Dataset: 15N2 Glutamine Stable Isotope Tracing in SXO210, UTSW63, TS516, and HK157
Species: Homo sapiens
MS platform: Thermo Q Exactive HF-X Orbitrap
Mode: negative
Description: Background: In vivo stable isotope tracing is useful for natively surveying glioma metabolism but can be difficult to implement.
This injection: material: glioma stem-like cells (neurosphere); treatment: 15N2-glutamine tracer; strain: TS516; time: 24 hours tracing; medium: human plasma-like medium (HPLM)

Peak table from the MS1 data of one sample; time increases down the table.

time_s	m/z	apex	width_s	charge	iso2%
770	358.018	2.4e5	11	-	-
770	380.000	1.5e5	11	-	-
770	484.879	9.8e4	14	-	-
770	284.041	8.7e4	9	-	-
770	168.949	6.7e4	25	-	-
770	440.008	6.4e4	11	-	-
770	196.061	5.8e4	8	-	-
770	417.956	5.4e4	9	-	-
770	483.985	5.0e4	11	-	-
770	499.946	4.2e4	8	-	-
770	103.040	4.1e4	114	-	-
770	119.059	4.0e4	14	-	-
772	110.024	2.8e5	11	-	-
772	407.901	2.5e5	132	1	-
772	364.026	1.6e5	11	1	-
772	159.527	9.8e4	12	-	-
772	386.008	7.1e4	11	-	-
772	216.051	5.8e4	12	-	-
772	146.046	4.8e4	13	-	-
772	164.012	4.0e4	13	-	-
773	408.899	1.8e5	141	-	-
773	309.170	4.5e4	134	-	-
773	361.007	4.2e4	27	-	-
774	210.931	1.8e5	123	-	-
774	111.008	1.7e5	18	-	-
774	151.061	8.5e4	299	-	-
774	208.065	7.8e4	115	-	-
775	110.940	1.2e5	37	-	-
775	211.939	6.4e4	37	-	-
776	145.098	4.5e5	21	1	-
776	325.161	4.5e4	23	-	-
777	224.845	5.8e4	29	-	-
777	227.913	5.4e4	30	-	-
779	288.909	4.6e4	56	-	-
779	119.011	4.1e4	18	-	-
779	140.986	4.1e4	12	-	-
780	227.101	1.7e5	21	-	-
782	136.943	2.1e5	34	-	-
783	142.929	1.2e5	42	-	-
783	203.057	4.1e4	18	-	-
784	174.992	5.2e4	20	-	-
784	141.048	4.5e4	18	-	-
784	297.153	4.3e4	36	-	-
784	385.111	4.3e4	29	-	-
786	212.021	7.8e5	9	-	-
786	94.993	3.6e5	77	-	-
786	169.030	7.1e4	29	-	-
786	119.059	5.0e4	51	-	-
789	168.993	7.9e4	7	-	-
789	141.020	6.9e4	7	-	-
789	194.910	6.5e4	26	-	-
789	384.985	5.9e4	49	-	-
789	94.982	4.0e4	7	-	-
792	223.037	3.8e5	82	-	-
793	212.021	7.8e5	15	-	-
793	168.948	7.0e4	12	-	-
793	140.986	5.2e4	32	-	-
794	75.009	1.6e5	116	-	-
795	96.969	4.0e5	83	-	-
795	160.999	3.9e4	23	-	-
796	156.991	6.8e5	20	-	-
797	99.006	5.5e5	18	-	-
797	556.869	7.4e4	96	-	-
797	141.048	4.9e4	58	-	-
799	229.048	8.4e5	83	-	-
799	310.914	2.8e5	164	-	-
799	371.880	5.7e4	92	-	-
800	168.985	6.0e4	23	-	-
800	96.977	3.9e4	23	-	-
801	87.045	4.8e5	8	-	-
803	408.891	5.0e4	144	-	-
804	215.032	6.5e5	39	-	-
804	345.015	3.9e4	60	-	-
806	212.021	7.6e5	68	-	-
806	224.846	5.6e4	28	-	-
807	141.048	4.8e4	26	-	-
808	169.029	6.9e4	40	-	-
809	327.181	7.1e4	77	-	-
809	292.904	5.9e4	68	-	-
809	566.840	3.9e4	75	-	-
810	352.925	1.3e5	110	-	-
810	131.082	1.0e5	23	-	-
811	173.104	4.8e5	23	1	-
811	388.891	2.6e5	185	-	-
811	370.881	2.5e5	173	-	-
811	154.959	2.3e5	145	-	-
811	255.107	1.2e5	22	-	-
811	178.972	5.8e4	27	-	-
813	251.947	6.5e4	133	-	-
813	168.993	4.2e4	19	-	-
814	392.863	5.1e4	6	-	-
814	119.036	4.7e4	13	-	-
814	119.059	4.3e4	21	-	-
814	378.933	4.1e4	32	-	-
815	209.934	5.4e4	58	-	-
816	156.991	7.4e5	16	-	-
816	250.947	5.8e5	167	-	-
816	76.970	1.1e5	77	-	-
816	122.024	8.5e4	337	-	-
816	169.030	7.1e4	35	-	-
816	143.035	5.4e4	76	-	-
816	234.921	3.9e4	28	-	-
817	179.021	6.8e4	82	-	-
820	238.891	1.7e5	13	-	-
820	474.866	9.9e4	165	-	-
821	286.912	9.8e4	99	-	-
821	389.891	6.3e4	131	-	-
821	488.905	4.6e4	36	-	-
821	310.902	4.5e4	40	-	-
821	157.994	4.1e4	78	-	-
822	299.002	6.4e4	78	-	-
822	334.969	4.8e4	63	-	-
823	526.848	5.2e4	74	-	-
824	136.015	5.8e5	60	-	-
824	396.889	6.3e4	64	-	-
824	168.986	5.8e4	28	-	-
825	274.947	7.3e4	104	-	-
825	178.972	4.2e4	5	-	-
825	354.921	4.1e4	71	-	-
827	572.843	9.7e4	141	-	-
828	494.866	5.5e4	67	-	-
828	588.817	4.8e4	49	-	-
830	490.840	7.9e4	171	-	-
831	168.949	5.0e4	18	-	-
831	140.986	4.3e4	18	-	-
832	276.943	4.0e4	75	-	-
834	410.928	7.2e4	97	-	-
834	238.993	5.0e4	130	-	-
834	534.887	4.3e4	51	-	-
835	448.871	5.7e4	44	-	-
836	119.059	3.9e4	11	-	-
839	263.035	6.2e4	104	-	-
839	194.909	5.1e4	15	-	-
841	208.026	1.2e5	32	-	-
841	370.935	6.5e4	102	-	-
841	178.972	4.9e4	15	-	-
843	214.981	4.1e5	146	-	-
843	196.970	1.1e5	119	-	-
844	156.991	6.9e5	22	-	-
844	470.894	9.3e4	134	-	-
844	372.878	3.8e4	154	-	-
845	99.009	4.6e4	28	-	-
846	510.876	5.9e4	117	-	-
848	256.991	3.4e5	146	-	-
848	330.921	1.4e5	132	-	-
850	164.012	4.5e4	35	-	-
851	140.986	5.2e4	16	-	-
852	292.958	2.4e5	132	-	-
852	75.009	1.7e5	46	-	-
852	430.860	6.7e4	75	-	-
852	252.944	4.7e4	124	-	-
853	124.040	7.9e4	153	-	-
853	438.899	7.1e4	108	-	-
853	305.023	4.5e4	83	-	-
853	178.972	4.2e4	21	-	-
855	172.970	3.6e5	151	-	-
855	392.917	1.1e5	98	-	-
855	168.948	6.5e4	15	-	-
855	168.985	5.4e4	16	-	-
855	179.009	4.0e4	48	-	-
856	224.846	5.8e4	54	-	-
856	550.861	5.2e4	74	-	-
859	101.062	7.7e4	14	-	-
860	200.912	3.9e4	46	-	-
862	94.993	5.4e5	82	-	-
862	217.029	2.0e5	39	-	-
862	329.924	1.7e5	139	-	-
862	168.949	5.6e4	8	-	-
862	140.986	4.4e4	6	-	-
863	232.937	1.4e5	155	-	-
863	180.017	9.9e4	109	-	-
863	432.898	4.5e4	26	-	-
863	194.910	4.0e4	27	-	-
864	156.991	7.4e5	7	-	-
864	121.031	1.0e5	62	-	-
864	224.846	5.1e4	18	-	-
864	141.048	4.7e4	18	-	-
864	119.059	4.7e4	19	-	-
865	434.928	6.0e4	67	-	-
866	454.873	4.8e4	67	-	-
869	96.977	4.1e4	55	-	-
870	156.991	6.8e5	5	-	-
870	76.970	1.1e5	5	-	-
870	120.972	6.8e4	91	-	-
870	178.972	5.0e4	12	-	-
870	105.019	4.1e4	87	-	-
875	92.011	4.8e5	9	-	-
880	224.844	9.0e4	13	-	-
880	346.974	4.2e4	14	-	-
881	385.110	4.6e5	9	-	-
882	168.948	6.7e5	7	-	-
882	73.017	7.1e4	13	-	-
884	384.829	4.9e5	11	1	-
884	197.058	5.0e4	32	-	-
884	314.078	4.1e4	12	-	-
886	384.956	6.0e5	16	-	-
886	334.974	7.8e4	12	-	-
886	80.917	7.4e4	14	-	-
887	101.061	4.1e5	5	-	-
887	362.969	7.2e4	16	-	-
888	384.950	1.1e5	12	-	-
888	224.845	1.0e5	6	-	-
888	83.025	6.6e4	6	-	-
888	221.049	4.5e4	11	-	-
889	384.833	6.3e5	11	-	-
889	384.959	6.1e5	14	-	-
889	385.113	5.8e5	9	1	-
889	165.986	5.0e5	14	-	-
889	94.980	5.0e5	12	-	-
889	196.059	4.4e5	14	-	-
889	240.059	4.2e5	14	-	-
889	224.028	4.1e5	13	-	-
889	165.040	3.7e5	13	-	-
889	76.988	3.0e5	16	-	-
889	386.977	2.4e5	14	-	-
889	196.984	2.3e5	16	-	-
889	225.025	2.3e5	14	-	-
889	96.244	2.1e5	16	-	-
889	237.080	1.9e5	13	-	-
889	91.022	1.6e5	14	-	-
889	313.078	1.6e5	14	-	-
889	270.078	1.4e5	12	-	-
889	384.927	1.4e5	11	-	-
889	385.011	1.3e5	17	-	-
889	224.031	1.2e5	14	-	-
889	246.981	1.2e5	14	-	-
889	402.084	1.1e5	13	1	-
889	297.047	9.6e4	14	-	-
889	164.061	8.4e4	13	-	-
889	400.966	8.4e4	11	-	-
889	149.009	8.0e4	13	-	-
889	75.962	6.5e4	16	-	-
889	85.004	6.3e4	14	-	-
889	165.058	5.7e4	7	-	-
889	84.009	5.2e4	17	-	-
889	116.997	5.1e4	12	-	-
889	96.009	4.8e4	11	-	-
889	242.056	4.3e4	18	-	-
891	384.932	1.1e5	9	-	-
891	78.919	7.7e4	5	-	-
898	76.988	2.9e5	11	-	-
898	196.984	1.9e5	16	-	-
898	225.025	1.6e5	20	-	-
898	237.080	1.3e5	20	-	-
898	246.981	8.9e4	15	-	-
898	270.078	7.4e4	20	-	-
898	384.922	7.4e4	14	-	-
898	75.962	6.4e4	12	-	-
898	362.969	6.3e4	25	-	-
898	72.993	5.1e4	6	-	-
898	74.991	4.1e4	19	-	-
899	385.114	4.1e5	6	-	-
900	85.004	5.1e4	15	-	-
904	240.059	2.9e5	14	1	-
904	73.029	2.3e5	11	-	-
904	384.994	1.9e5	12	-	-
904	92.011	1.7e5	8	-	-
904	313.078	1.1e5	19	-	-
904	80.917	7.5e4	14	-	-
905	384.832	5.8e5	5	-	-
905	168.977	1.7e5	18	-	-
908	76.970	1.3e5	16	-	-
908	223.022	4.2e4	10	-	-
911	224.847	6.5e4	15	-	-
913	116.997	6.2e4	15	-	-
914	168.973	5.3e4	20	-	-
915	384.922	4.7e4	9	-	-
918	135.945	1.1e5	7	-	-
921	87.045	6.0e5	16	-	-
922	169.000	1.4e5	8	-	-
923	73.029	7.3e5	14	-	-
925	224.844	1.3e5	40	-	-
926	83.025	7.9e5	6	1	8
926	126.030	4.1e4	12	-	-
927	165.986	5.9e5	6	-	-
927	240.059	3.8e5	5	-	-
927	165.040	3.2e5	10	-	-
927	224.028	2.9e5	6	-	-
927	196.059	2.8e5	5	-	-
927	76.988	2.6e5	7	-	-
927	196.984	2.3e5	6	-	-
927	96.244	2.3e5	38	-	-
927	91.022	1.9e5	9	-	-
927	84.009	1.8e5	7	-	-
927	136.051	1.7e5	9	-	-
927	313.078	1.5e5	5	-	-
927	246.981	1.5e5	8	-	-
927	92.011	1.4e5	7	-	-
927	96.245	1.3e5	17	-	-
927	149.009	1.2e5	8	-	-
927	362.969	1.1e5	7	-	-
927	137.940	1.0e5	8	-	-
927	237.080	9.6e4	8	-	-
927	113.035	8.9e4	9	-	-
927	165.058	8.6e4	16	-	-
927	138.031	8.6e4	5	-	-
927	124.051	8.0e4	9	-	-
927	270.078	7.9e4	8	-	-
927	334.974	7.9e4	22	-	-
927	297.047	7.2e4	8	-	-
927	85.004	6.9e4	13	-	-
927	126.019	6.8e4	13	-	-
927	102.019	6.5e4	12	-	-
927	73.017	6.4e4	9	-	-
927	346.974	6.3e4	8	-	-
927	77.969	4.4e4	10	-	-
928	109.040	5.9e5	9	-	-
928	86.025	2.5e5	8	-	-
928	98.025	2.5e5	9	-	-
928	82.030	2.0e5	8	-	-
928	107.025	1.9e5	9	-	-
928	96.009	1.8e5	9	-	-
928	164.061	1.8e5	16	-	-
928	92.025	1.5e5	8	-	-
928	99.020	1.4e5	7	-	-
928	125.035	1.4e5	8	-	-
928	95.025	1.2e5	8	-	-
928	263.035	1.1e5	17	-	-
928	122.036	1.1e5	9	-	-
928	148.051	1.0e5	7	-	-
928	94.997	1.0e5	12	-	-
928	241.039	9.2e4	14	-	-
928	118.041	8.5e4	8	-	-
928	94.964	8.1e4	8	-	-
928	116.035	7.8e4	9	-	-
928	150.067	7.3e4	7	-	-
928	130.041	6.8e4	8	-	-
928	137.035	6.3e4	10	-	-
928	299.026	6.0e4	9	-	-
928	386.114	5.5e4	33	-	-
928	143.071	5.2e4	12	-	-
928	156.998	4.6e4	13	-	-
928	81.046	4.5e4	6	-	-
928	127.015	4.2e4	10	-	-
929	384.835	5.0e5	5	-	-
929	108.020	9.8e4	9	-	-
929	338.988	7.0e4	10	-	-
929	143.107	7.0e4	8	-	-
929	100.040	6.1e4	7	-	-
929	93.018	5.9e4	8	-	-
929	88.040	5.5e4	12	-	-
929	123.020	5.4e4	7	-	-
929	134.973	4.4e4	16	-	-
929	178.030	4.1e4	23	-	-
929	112.985	3.9e4	8	-	-
930	89.043	7.4e5	17	-	-
930	182.964	2.2e5	12	-	-
930	132.056	1.5e5	8	-	-
930	97.041	1.4e5	8	-	-
930	224.844	1.3e5	8	-	-
930	94.998	1.1e5	12	-	-
930	129.092	8.7e4	13	-	-
930	107.036	8.1e4	7	-	-
930	110.036	7.6e4	10	-	-
930	120.038	5.8e4	12	-	-
930	93.009	5.8e4	8	-	-
930	156.001	5.7e4	15	-	-
930	127.051	5.3e4	9	-	-
930	184.984	5.0e4	6	-	-
930	300.891	4.8e4	40	-	-
930	135.020	4.2e4	6	-	-
931	141.017	8.5e5	15	1	-
931	91.030	3.2e5	8	-	-
931	242.985	1.7e5	17	-	-
931	134.036	1.5e5	8	-	-
931	111.020	1.1e5	9	-	-
931	164.011	1.1e5	7	-	-
931	72.993	8.3e4	9	-	-
931	223.037	7.5e4	5	-	-
931	105.046	7.5e4	8	-	-
931	244.982	5.9e4	13	-	-
931	306.076	5.6e4	9	-	-
931	176.983	5.5e4	8	-	-
931	171.067	5.3e4	7	-	-
931	114.980	5.1e4	9	-	-
931	330.921	5.1e4	9	-	-
931	154.062	5.0e4	10	-	-
931	174.954	4.9e4	10	-	-
931	408.836	4.7e4	8	-	-
931	72.009	4.2e4	7	-	-
931	178.062	3.9e4	6	-	-
933	126.017	6.9e5	17	-	-
933	96.969	3.7e5	16	-	-
933	115.076	3.6e5	12	-	-
933	95.980	2.7e5	12	1	-
933	96.977	1.6e5	15	-	-
933	114.019	1.1e5	8	-	-
933	117.019	1.0e5	7	-	-
933	87.009	1.0e5	9	-	-
933	407.901	7.6e4	9	-	-
933	138.941	6.8e4	12	-	-
933	232.937	6.8e4	5	-	-
933	254.919	6.7e4	9	-	-
933	111.009	6.1e4	5	-	-
933	299.002	5.8e4	12	-	-
933	284.267	5.5e4	12	-	-
933	144.975	4.5e4	12	-	-
